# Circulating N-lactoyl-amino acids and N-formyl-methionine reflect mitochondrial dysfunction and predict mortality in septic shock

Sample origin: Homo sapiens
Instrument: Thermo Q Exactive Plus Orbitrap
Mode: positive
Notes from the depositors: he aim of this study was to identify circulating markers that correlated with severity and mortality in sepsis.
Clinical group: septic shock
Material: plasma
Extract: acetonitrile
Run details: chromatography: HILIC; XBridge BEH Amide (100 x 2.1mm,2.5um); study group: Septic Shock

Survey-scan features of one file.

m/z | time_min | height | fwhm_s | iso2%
141.066 | 5.17 | 3.4e6 | 5 | -
318.131 | 5.17 | 1.9e6 | 5 | -
157.061 | 5.17 | 1.9e6 | 15 | -
145.050 | 5.17 | 1.7e6 | 10 | -
188.128 | 5.17 | 1.7e6 | 8 | -
89.042 | 5.17 | 1.0e6 | 10 | -
414.054 | 5.19 | 1.1e7 | 5 | 7
247.092 | 5.19 | 5.0e6 | 5 | -
186.107 | 5.19 | 2.8e6 | 10 | -
162.076 | 5.19 | 1.3e6 | 13 | -
104.071 | 5.23 | 4.8e7 | 6 | -
286.120 | 5.23 | 2.4e6 | 5 | -
162.113 | 5.25 | 2.6e7 | 6 | 1
230.096 | 5.25 | 6.2e6 | 5 | 4
344.134 | 5.25 | 3.4e6 | 6 | -
106.086 | 5.25 | 2.0e6 | 5 | -
184.095 | 5.25 | 1.4e6 | 5 | -
350.154 | 5.25 | 1.3e6 | 6 | -
252.078 | 5.27 | 3.7e6 | 6 | 4
366.116 | 5.27 | 1.8e6 | 5 | -
104.071 | 5.29 | 8.2e6 | 8 | -
280.139 | 5.29 | 5.2e6 | 5 | -
302.121 | 5.29 | 4.9e6 | 5 | -
134.081 | 5.29 | 2.8e6 | 6 | -
286.159 | 5.29 | 2.1e6 | 5 | -
308.141 | 5.29 | 2.1e6 | 5 | -
269.124 | 5.29 | 2.0e6 | 5 | -
169.036 | 5.29 | 1.5e6 | 5 | -
146.081 | 5.29 | 1.1e6 | 5 | -
417.198 | 5.31 | 2.2e6 | 6 | -
122.081 | 5.33 | 2.7e7 | 6 | -
131.118 | 5.33 | 6.3e6 | 7 | -
114.091 | 5.33 | 2.1e6 | 8 | -
233.063 | 5.33 | 1.0e6 | 6 | -
148.043 | 5.35 | 4.4e6 | 5 | 4
90.055 | 5.35 | 4.0e6 | 4 | -
90.055 | 5.37 | 3.5e6 | 4 | -
225.047 | 5.39 | 1.6e6 | 6 | -
245.107 | 5.39 | 1.4e6 | 6 | -
94.929 | 5.39 | 1.2e6 | 4 | -
166.086 | 5.39 | 1.1e6 | 6 | -
129.066 | 5.41 | 2.8e6 | 4 | -
156.042 | 5.45 | 1.6e6 | 13 | 7
136.934 | 5.45 | 1.3e6 | 12 | -
96.928 | 5.47 | 5.1e6 | 12 | -
192.907 | 5.47 | 2.6e6 | 12 | -
316.920 | 5.47 | 2.4e6 | 7 | 21
274.852 | 5.47 | 2.3e6 | 13 | -
218.943 | 5.47 | 1.9e6 | 13 | -
330.819 | 5.47 | 1.3e6 | 14 | -
530.827 | 5.47 | 1.2e6 | 10 | 45
374.809 | 5.47 | 1.0e6 | 13 | -
136.940 | 5.49 | 2.5e8 | 12 | 15
234.917 | 5.49 | 1.1e8 | 10 | 22
332.894 | 5.49 | 8.5e7 | 10 | 27
176.875 | 5.49 | 7.3e7 | 15 | 22
94.930 | 5.49 | 3.3e7 | 10 | -
430.871 | 5.49 | 1.5e7 | 8 | 37
290.884 | 5.49 | 1.3e7 | 12 | 28
528.848 | 5.49 | 1.1e7 | 5 | 43
626.825 | 5.49 | 6.8e6 | 5 | 47
372.829 | 5.49 | 6.8e6 | 12 | 35
470.806 | 5.49 | 2.9e6 | 10 | 44
336.890 | 5.49 | 2.4e6 | 10 | 5
334.874 | 5.49 | 2.0e6 | 12 | 26
666.760 | 5.49 | 2.0e6 | 6 | 51
238.913 | 5.49 | 1.6e6 | 12 | -
724.802 | 5.49 | 1.6e6 | 5 | 60
568.783 | 5.49 | 1.5e6 | 7 | 43
140.936 | 5.49 | 1.5e6 | 12 | -
628.803 | 5.49 | 1.3e6 | 10 | -
180.871 | 5.49 | 1.2e6 | 14 | -
764.737 | 5.49 | 1.1e6 | 5 | 50
486.837 | 5.49 | 1.0e6 | 10 | -
658.861 | 5.51 | 1.7e6 | 7 | -
165.967 | 5.53 | 2.8e7 | 6 | 14
364.931 | 5.53 | 1.2e7 | 6 | 25
266.954 | 5.53 | 1.2e7 | 6 | 21
263.944 | 5.53 | 5.3e6 | 6 | 21
361.921 | 5.53 | 5.2e6 | 6 | 30
298.990 | 5.53 | 3.7e6 | 6 | -
396.967 | 5.53 | 3.0e6 | 6 | -
462.908 | 5.53 | 2.4e6 | 6 | 42
119.925 | 5.53 | 2.3e6 | 10 | -
560.885 | 5.53 | 2.2e6 | 7 | 42
459.898 | 5.53 | 1.2e6 | 6 | -
690.898 | 5.53 | 1.2e6 | 6 | -
687.888 | 5.53 | 1.1e6 | 6 | -
557.875 | 5.53 | 1.0e6 | 6 | 39
168.977 | 5.54 | 6.2e7 | 6 | -
90.055 | 5.54 | 9.0e6 | 6 | 5
170.975 | 5.54 | 8.9e6 | 6 | -
295.980 | 5.54 | 3.4e6 | 5 | -
393.957 | 5.54 | 2.6e6 | 6 | -
322.920 | 5.54 | 2.0e6 | 6 | -
136.945 | 5.54 | 1.5e6 | 10 | -
224.943 | 5.54 | 1.5e6 | 6 | -
404.866 | 5.54 | 1.1e6 | 6 | -
132.077 | 5.56 | 1.8e7 | 6 | -
207.989 | 5.56 | 1.6e7 | 6 | 14
135.096 | 5.56 | 7.1e6 | 6 | -
211.007 | 5.56 | 6.2e6 | 6 | -
152.022 | 5.56 | 1.7e6 | 6 | -
171.036 | 5.56 | 1.2e6 | 6 | -
338.002 | 5.56 | 1.1e6 | 5 | -
173.052 | 5.58 | 1.2e7 | 6 | -
305.966 | 5.58 | 2.6e6 | 6 | -
172.031 | 5.58 | 2.1e6 | 6 | -
307.102 | 5.60 | 2.6e6 | 5 | -
114.032 | 5.62 | 1.6e6 | 5 | -
232.842 | 5.62 | 1.0e6 | 9 | -
209.125 | 5.64 | 1.3e8 | 6 | 7
200.068 | 5.64 | 5.0e7 | 6 | 7
140.995 | 5.64 | 6.0e6 | 5 | 6
379.286 | 5.64 | 2.4e6 | 5 | -
370.230 | 5.64 | 1.9e6 | 6 | -
203.087 | 5.64 | 1.8e6 | 6 | -
208.119 | 5.64 | 1.3e6 | 5 | -
314.787 | 5.64 | 1.0e6 | 9 | -
341.330 | 5.66 | 8.3e6 | 5 | -
332.274 | 5.66 | 7.7e6 | 5 | -
195.977 | 5.66 | 1.9e6 | 6 | -
323.218 | 5.66 | 1.9e6 | 5 | -
102.055 | 5.66 | 1.6e6 | 5 | -
171.169 | 5.68 | 4.7e8 | 6 | 1
162.113 | 5.68 | 2.7e8 | 6 | 1
120.066 | 5.68 | 9.1e6 | 5 | -
165.131 | 5.68 | 8.8e6 | 7 | -
170.163 | 5.68 | 4.7e6 | 6 | -
172.166 | 5.68 | 1.8e6 | 6 | -
163.110 | 5.68 | 9.9e5 | 5 | -
102.091 | 5.70 | 8.1e6 | 4 | -
317.056 | 5.70 | 2.1e6 | 6 | -
153.158 | 5.72 | 7.5e7 | 5 | -
129.066 | 5.72 | 2.2e7 | 4 | -
160.901 | 5.72 | 8.6e6 | 4 | -
218.943 | 5.72 | 3.6e6 | 5 | -
78.956 | 5.72 | 3.1e6 | 4 | -
84.081 | 5.72 | 2.0e6 | 5 | -
147.121 | 5.72 | 1.6e6 | 5 | -
83.060 | 5.72 | 1.3e6 | 4 | -
162.899 | 5.72 | 1.2e6 | 4 | -
191.114 | 5.74 | 2.0e7 | 5 | 6
193.151 | 5.74 | 1.5e7 | 9 | -
202.969 | 5.74 | 1.2e7 | 5 | 6
120.966 | 5.74 | 9.4e6 | 6 | -
184.094 | 5.74 | 7.5e6 | 9 | -
175.140 | 5.74 | 6.0e6 | 3 | -
242.962 | 5.74 | 4.9e6 | 3 | -
140.047 | 5.74 | 4.2e6 | 5 | -
173.030 | 5.74 | 3.3e6 | 3 | -
164.029 | 5.74 | 2.3e6 | 5 | -
390.936 | 5.74 | 1.9e6 | 6 | -
78.046 | 5.74 | 1.7e6 | 5 | -
151.048 | 5.74 | 1.4e6 | 5 | -
266.923 | 5.74 | 1.0e6 | 3 | -
284.972 | 5.76 | 2.8e7 | 7 | 7
122.010 | 5.76 | 1.9e7 | 5 | -
120.003 | 5.76 | 1.5e7 | 5 | -
286.016 | 5.76 | 1.1e7 | 5 | -
366.975 | 5.76 | 8.4e6 | 7 | -
284.009 | 5.76 | 8.1e6 | 5 | -
124.073 | 5.76 | 7.8e6 | 6 | -
448.978 | 5.76 | 4.9e6 | 8 | -
308.933 | 5.76 | 3.7e6 | 6 | -
450.022 | 5.76 | 3.2e6 | 6 | -
275.154 | 5.76 | 3.1e6 | 9 | -
204.013 | 5.76 | 2.9e6 | 5 | -
368.019 | 5.76 | 2.8e6 | 5 | -
530.981 | 5.76 | 2.7e6 | 8 | -
366.012 | 5.76 | 2.4e6 | 5 | -
309.977 | 5.76 | 2.3e6 | 5 | -
137.029 | 5.76 | 2.2e6 | 5 | -
244.006 | 5.76 | 2.2e6 | 5 | -
202.006 | 5.76 | 1.9e6 | 3 | -
307.971 | 5.76 | 1.8e6 | 6 | -
241.999 | 5.76 | 1.6e6 | 5 | -
266.097 | 5.76 | 1.4e6 | 9 | -
612.984 | 5.76 | 1.4e6 | 8 | -
391.980 | 5.76 | 1.2e6 | 5 | -
257.143 | 5.76 | 1.2e6 | 6 | -
555.986 | 5.76 | 1.2e6 | 3 | -
473.983 | 5.76 | 1.1e6 | 5 | -
134.019 | 5.76 | 1.1e6 | 5 | -
532.025 | 5.78 | 2.4e6 | 6 | -
448.015 | 5.78 | 2.1e6 | 5 | -
530.018 | 5.78 | 1.8e6 | 6 | -
614.028 | 5.78 | 1.4e6 | 5 | -
612.021 | 5.78 | 1.0e6 | 6 | -
696.031 | 5.78 | 1.0e6 | 5 | -
638.012 | 5.82 | 1.0e6 | 11 | -
268.999 | 5.83 | 5.0e8 | 32 | 1
104.992 | 5.83 | 4.0e8 | 28 | -
186.995 | 5.83 | 2.8e8 | 32 | 1
351.001 | 5.83 | 1.5e8 | 31 | 2
433.005 | 5.83 | 1.2e8 | 18 | 2
515.008 | 5.83 | 7.1e7 | 17 | 4
597.011 | 5.83 | 4.0e7 | 16 | 4
679.014 | 5.83 | 2.3e7 | 15 | 4
146.019 | 5.83 | 1.3e7 | 33 | -
761.017 | 5.83 | 1.3e7 | 13 | 6
843.020 | 5.83 | 8.8e6 | 11 | 6
526.988 | 5.83 | 8.6e6 | 15 | -
567.990 | 5.83 | 8.1e6 | 15 | -
608.991 | 5.83 | 5.6e6 | 13 | -
649.993 | 5.83 | 4.3e6 | 14 | -
925.023 | 5.83 | 3.9e6 | 13 | 7
690.994 | 5.83 | 3.7e6 | 13 | -
539.972 | 5.83 | 3.0e6 | 32 | -
254.983 | 5.83 | 3.0e6 | 31 | -
731.996 | 5.83 | 2.9e6 | 10 | -
948.984 | 5.83 | 2.8e6 | 15 | -
485.987 | 5.83 | 2.4e6 | 11 | -
568.491 | 5.83 | 2.3e6 | 15 | -
772.997 | 5.83 | 2.0e6 | 10 | -
609.493 | 5.83 | 1.7e6 | 13 | -
650.495 | 5.83 | 1.5e6 | 14 | -
878.961 | 5.83 | 1.5e6 | 7 | -
691.496 | 5.83 | 1.5e6 | 9 | -
855.001 | 5.83 | 1.3e6 | 10 | -
720.016 | 5.83 | 1.3e6 | 8 | -
732.498 | 5.83 | 1.2e6 | 10 | -
867.985 | 5.83 | 1.1e6 | 16 | -
813.999 | 5.85 | 1.7e6 | 8 | -
825.980 | 5.85 | 1.7e6 | 9 | -
907.983 | 5.85 | 1.2e6 | 10 | -
228.022 | 5.85 | 9.9e5 | 32 | -
186.989 | 5.87 | 2.4e6 | 25 | -
269.018 | 5.87 | 1.4e6 | 20 | -
744.478 | 5.87 | 1.0e6 | 14 | -
570.012 | 5.89 | 1.3e6 | 5 | -
191.040 | 5.91 | 4.2e7 | 5 | -
169.058 | 5.91 | 2.6e7 | 5 | -
147.077 | 5.91 | 1.6e7 | 5 | -
355.046 | 5.91 | 1.3e7 | 6 | -
130.050 | 5.91 | 1.1e7 | 5 | -
273.043 | 5.91 | 1.1e7 | 7 | -
437.050 | 5.91 | 6.8e6 | 6 | -
519.053 | 5.91 | 6.5e6 | 6 | -
601.056 | 5.91 | 5.2e6 | 6 | -
295.025 | 5.91 | 3.4e6 | 5 | -
683.059 | 5.91 | 2.6e6 | 6 | -
151.048 | 5.91 | 2.6e6 | 5 | -
213.022 | 5.91 | 2.6e6 | 6 | -
379.008 | 5.91 | 2.4e6 | 6 | -
186.987 | 5.91 | 2.2e6 | 32 | -
152.032 | 5.91 | 2.1e6 | 5 | -
461.011 | 5.91 | 2.0e6 | 6 | -
625.017 | 5.91 | 2.0e6 | 5 | -
765.062 | 5.91 | 1.7e6 | 5 | -
84.045 | 5.91 | 1.7e6 | 7 | -
707.020 | 5.91 | 1.4e6 | 5 | -
441.095 | 5.91 | 1.2e6 | 5 | -
529.011 | 5.91 | 1.2e6 | 5 | -
611.014 | 5.91 | 1.2e6 | 6 | -
543.014 | 5.91 | 1.2e6 | 6 | -
187.003 | 5.91 | 1.1e6 | 18 | -
104.956 | 5.91 | 9.9e5 | 25 | -
178.059 | 5.95 | 3.1e6 | 7 | -
269.014 | 5.95 | 2.6e6 | 17 | -
200.041 | 5.95 | 2.5e6 | 10 | -
156.077 | 5.95 | 2.4e6 | 9 | -
153.024 | 5.99 | 9.8e6 | 7 | -
150.014 | 5.99 | 4.3e6 | 7 | -
317.030 | 5.99 | 3.7e6 | 6 | -
235.027 | 5.99 | 2.0e6 | 7 | -
109.060 | 5.99 | 1.8e6 | 7 | -
314.020 | 5.99 | 1.6e6 | 7 | -
399.033 | 5.99 | 1.4e6 | 7 | -
481.036 | 5.99 | 1.2e6 | 6 | -
232.017 | 5.99 | 1.0e6 | 7 | -
177.025 | 6.01 | 3.5e6 | 6 | -
104.107 | 6.01 | 2.5e6 | 6 | -
280.092 | 6.01 | 1.7e6 | 5 | -
155.043 | 6.01 | 1.3e6 | 7 | -
341.031 | 6.01 | 1.1e6 | 6 | -
146.118 | 6.03 | 2.0e6 | 6 | -
217.082 | 6.05 | 1.1e6 | 5 | -
239.064 | 6.05 | 1.0e6 | 3 | -
615.912 | 6.06 | 1.0e6 | 17 | -
128.954 | 6.12 | 1.5e8 | 33 | -
250.949 | 6.12 | 1.4e7 | 30 | -
332.952 | 6.12 | 6.8e6 | 30 | -
210.957 | 6.12 | 3.9e6 | 29 | -
160.133 | 6.12 | 2.6e6 | 6 | -
574.911 | 6.12 | 1.2e6 | 6 | -
668.894 | 6.12 | 1.2e6 | 20 | -
738.916 | 6.12 | 1.1e6 | 16 | -
480.927 | 6.14 | 5.2e6 | 21 | -
562.930 | 6.14 | 4.8e6 | 21 | -
144.985 | 6.14 | 4.4e6 | 32 | -
398.924 | 6.14 | 4.0e6 | 29 | -
414.955 | 6.14 | 3.0e6 | 29 | -
104.989 | 6.14 | 2.9e6 | 18 | -
376.942 | 6.14 | 2.4e6 | 30 | -
458.945 | 6.14 | 2.2e6 | 23 | -
521.928 | 6.14 | 1.8e6 | 15 | -
603.931 | 6.14 | 1.8e6 | 18 | -
105.996 | 6.16 | 8.0e6 | 7 | -
509.948 | 6.16 | 3.5e6 | 29 | -
516.987 | 6.16 | 3.4e6 | 32 | -
591.951 | 6.16 | 3.1e6 | 29 | -
468.946 | 6.16 | 2.4e6 | 18 | -
622.951 | 6.16 | 1.8e6 | 30 | -
767.938 | 6.16 | 1.6e6 | 21 | -
685.934 | 6.16 | 1.6e6 | 20 | -
270.977 | 6.16 | 1.4e6 | 30 | -
849.940 | 6.16 | 1.1e6 | 21 | -
518.966 | 6.16 | 1.1e6 | 21 | -
673.954 | 6.18 | 2.4e6 | 29 | -
187.004 | 6.18 | 1.6e6 | 10 | -
813.999 | 6.20 | 1.2e6 | 8 | -
104.992 | 6.22 | 3.9e8 | 7 | -
292.960 | 6.22 | 6.2e7 | 32 | 2
374.963 | 6.22 | 3.3e7 | 32 | 2
538.969 | 6.22 | 2.9e7 | 30 | -
456.966 | 6.22 | 2.4e7 | 32 | 3
620.972 | 6.22 | 2.0e7 | 9 | -
702.975 | 6.22 | 1.5e7 | 9 | -
784.978 | 6.22 | 9.6e6 | 9 | -
526.988 | 6.22 | 9.1e6 | 8 | -
567.989 | 6.22 | 7.6e6 | 8 | -
843.020 | 6.22 | 7.1e6 | 8 | -
497.967 | 6.22 | 6.1e6 | 14 | -
866.981 | 6.22 | 5.7e6 | 8 | -
579.970 | 6.22 | 5.5e6 | 10 | -
649.993 | 6.22 | 4.9e6 | 8 | -
726.936 | 6.22 | 4.6e6 | 29 | -
661.973 | 6.22 | 4.5e6 | 8 | -
550.949 | 6.22 | 3.6e6 | 18 | -
808.939 | 6.22 | 3.3e6 | 29 | -
925.022 | 6.22 | 3.3e6 | 8 | -
632.952 | 6.22 | 3.2e6 | 17 | -
690.994 | 6.22 | 3.1e6 | 8 | -
714.955 | 6.22 | 2.9e6 | 9 | -
269.014 | 6.22 | 2.7e6 | 6 | -
731.995 | 6.22 | 2.7e6 | 6 | -
527.490 | 6.22 | 2.6e6 | 8 | -
948.984 | 6.22 | 2.6e6 | 8 | -
743.976 | 6.22 | 2.5e6 | 9 | -
485.986 | 6.22 | 2.4e6 | 8 | -
755.957 | 6.22 | 2.3e6 | 9 | -
578.961 | 6.22 | 2.0e6 | 29 | -
472.997 | 6.22 | 2.0e6 | 32 | -
796.959 | 6.22 | 1.9e6 | 9 | -
890.942 | 6.22 | 1.8e6 | 30 | -
825.979 | 6.22 | 1.8e6 | 8 | -
539.470 | 6.22 | 1.7e6 | 9 | -
580.472 | 6.22 | 1.6e6 | 9 | -
498.469 | 6.22 | 1.6e6 | 10 | -
599.015 | 6.22 | 1.6e6 | 8 | -
662.475 | 6.22 | 1.5e6 | 9 | -
837.960 | 6.22 | 1.5e6 | 9 | -
621.473 | 6.22 | 1.4e6 | 8 | -
650.494 | 6.22 | 1.4e6 | 8 | -
704.953 | 6.22 | 1.2e6 | 30 | -
703.476 | 6.22 | 1.2e6 | 8 | -
972.946 | 6.22 | 1.1e6 | 10 | -
907.983 | 6.22 | 1.1e6 | 8 | -
732.498 | 6.22 | 1.0e6 | 6 | -
226.988 | 6.24 | 6.3e7 | 32 | -
644.933 | 6.24 | 5.3e6 | 29 | -
496.958 | 6.24 | 3.7e6 | 30 | -
390.994 | 6.24 | 2.2e6 | 32 | -
540.948 | 6.24 | 2.2e6 | 30 | -
832.900 | 6.24 | 1.1e6 | 21 | -
656.913 | 6.24 | 1.0e6 | 18 | -
316.921 | 6.26 | 4.6e6 | 22 | -
129.957 | 6.26 | 1.8e6 | 33 | -
130.958 | 6.26 | 1.2e6 | 26 | -
586.891 | 6.26 | 1.0e6 | 18 | -
234.918 | 6.28 | 6.1e6 | 5 | -
168.946 | 6.28 | 4.2e6 | 5 | -
274.910 | 6.28 | 2.8e6 | 5 | -
318.900 | 6.28 | 1.2e6 | 5 | -
140.068 | 6.28 | 1.1e6 | 5 | -
422.885 | 6.28 | 1.0e6 | 3 | -
178.059 | 6.29 | 6.8e6 | 14 | -
203.053 | 6.31 | 8.6e6 | 6 | 1
381.013 | 6.31 | 6.3e6 | 6 | 12
169.058 | 6.31 | 3.4e6 | 7 | -
365.105 | 6.31 | 3.1e6 | 6 | 3
421.005 | 6.31 | 1.6e6 | 7 | 14
315.068 | 6.33 | 1.0e8 | 5 | 13
337.049 | 6.33 | 4.7e7 | 5 | 13
359.031 | 6.33 | 1.9e7 | 5 | 13
315.079 | 6.33 | 1.6e7 | 5 | 2
293.098 | 6.33 | 3.0e6 | 6 | -
629.127 | 6.33 | 2.9e6 | 5 | 36
651.109 | 6.33 | 2.7e6 | 5 | 37
673.091 | 6.33 | 1.8e6 | 5 | -
695.073 | 6.33 | 1.1e6 | 5 | 41
443.013 | 6.33 | 1.1e6 | 5 | 13
377.146 | 6.35 | 1.2e7 | 6 | -
376.142 | 6.35 | 1.5e6 | 6 | -
156.077 | 6.37 | 2.6e7 | 17 | -
110.071 | 6.37 | 3.9e6 | 17 | -
372.190 | 6.45 | 2.2e6 | 10 | -
393.120 | 6.45 | 1.9e6 | 12 | -
170.092 | 6.45 | 1.4e6 | 24 | -
